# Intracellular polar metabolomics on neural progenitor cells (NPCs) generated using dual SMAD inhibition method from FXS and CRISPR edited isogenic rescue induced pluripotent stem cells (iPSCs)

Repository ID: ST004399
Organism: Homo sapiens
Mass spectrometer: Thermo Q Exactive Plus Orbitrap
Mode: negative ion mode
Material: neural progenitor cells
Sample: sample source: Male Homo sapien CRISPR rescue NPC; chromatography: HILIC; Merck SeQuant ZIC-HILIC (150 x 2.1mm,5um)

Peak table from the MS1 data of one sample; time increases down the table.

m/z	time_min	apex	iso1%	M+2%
94.003	10.70	1.6e5	-	-
184.958	10.70	1.2e5	-	-
134.071	10.70	1.1e5	-	-
245.952	10.70	9.9e4	-	-
138.030	10.70	9.3e4	-	-
192.087	10.70	9.2e4	-	-
186.964	10.70	8.4e4	-	-
588.076	10.70	6.7e5	19	5
228.921	10.70	5.8e5	-	-
275.089	10.70	2.0e5	7	-
288.950	10.72	2.4e5	-	-
194.905	10.72	1.7e5	-	-
132.019	10.72	9.3e4	-	-
243.062	10.73	2.0e5	9	-
306.067	10.74	1.3e5	-	-
261.073	10.77	4.0e5	-	-
275.018	10.77	2.2e5	8	-
248.060	10.77	1.3e5	-	-
633.128	10.77	1.1e5	30	-
344.029	10.77	7.7e4	19	-
243.018	10.77	2.5e5	6	-
404.044	10.79	1.1e5	-	-
709.115	10.79	1.0e5	-	-
278.034	10.79	7.3e4	-	-
122.043	10.79	7.2e4	-	-
232.924	10.79	7.0e4	-	-
667.065	10.80	9.4e4	47	51
264.943	10.82	6.9e5	2	6
229.046	10.82	6.8e5	10	-
95.979	10.82	6.6e5	-	-
194.936	10.82	6.5e5	-	-
348.903	10.82	5.5e5	15	11
282.953	10.82	4.3e5	-	-
345.025	10.82	2.5e5	7	-
307.061	10.82	1.4e5	-	-
176.057	10.82	1.2e5	-	-
426.880	10.82	1.2e5	20	-
211.073	10.82	1.2e5	-	-
212.094	10.82	1.1e5	-	-
203.056	10.82	1.0e5	-	-
199.062	10.82	9.3e4	-	-
89.013	10.82	9.1e4	-	-
251.105	10.82	7.3e4	-	-
158.035	10.82	7.2e4	-	-
330.892	10.82	2.5e5	17	-
270.925	10.84	4.0e5	-	-
97.958	10.84	3.6e5	-	-
175.936	10.84	3.2e5	-	-
176.926	10.84	2.2e5	-	-
314.871	10.84	1.8e5	-	-
253.914	10.84	1.4e5	-	-
132.029	10.84	1.2e5	-	-
266.958	10.84	9.4e4	-	-
372.985	10.84	8.4e4	-	-
141.066	10.84	7.3e4	-	-
350.891	10.85	8.0e4	-	-
254.904	10.86	5.3e5	-	-
196.923	10.86	4.9e5	-	-
94.992	10.86	2.9e5	-	-
236.893	10.86	2.8e5	-	-
79.956	10.86	2.4e5	-	-
138.970	10.86	2.4e5	-	-
113.034	10.86	1.8e5	-	-
272.915	10.86	1.7e5	-	-
332.881	10.86	1.7e5	-	-
196.931	10.86	1.3e5	-	-
156.926	10.86	1.1e5	-	-
138.019	10.86	8.9e4	-	-
216.909	10.86	8.7e4	-	-
352.959	10.86	8.2e4	-	-
216.919	10.86	7.8e4	-	-
91.029	10.89	7.8e5	-	-
136.050	10.89	7.1e5	-	-
108.019	10.89	5.7e5	-	-
172.062	10.89	2.9e5	-	-
149.046	10.89	2.9e5	-	-
119.024	10.89	2.6e5	-	-
74.992	10.89	2.2e5	-	-
185.082	10.89	1.5e5	-	-
176.916	10.89	1.3e5	-	-
134.071	10.89	1.3e5	-	-
140.045	10.89	1.0e5	-	-
195.926	10.89	9.2e4	-	-
118.941	10.89	7.3e4	-	-
117.055	10.89	7.2e4	-	-
522.942	10.89	7.3e4	-	-
78.965	10.91	2.2e5	-	-
123.019	10.91	1.7e5	-	-
162.077	10.91	1.4e5	-	-
203.093	10.91	1.1e5	-	-
442.017	10.91	1.0e5	13	-
191.103	10.94	1.8e5	-	-
288.987	10.94	1.4e5	-	-
190.933	10.94	1.4e5	-	-
139.039	10.94	8.2e4	-	-
114.027	10.94	7.1e4	-	-
504.931	10.96	6.9e5	24	14
251.962	10.96	2.9e5	-	-
290.968	10.96	1.1e5	-	-
360.025	10.96	1.1e5	10	-
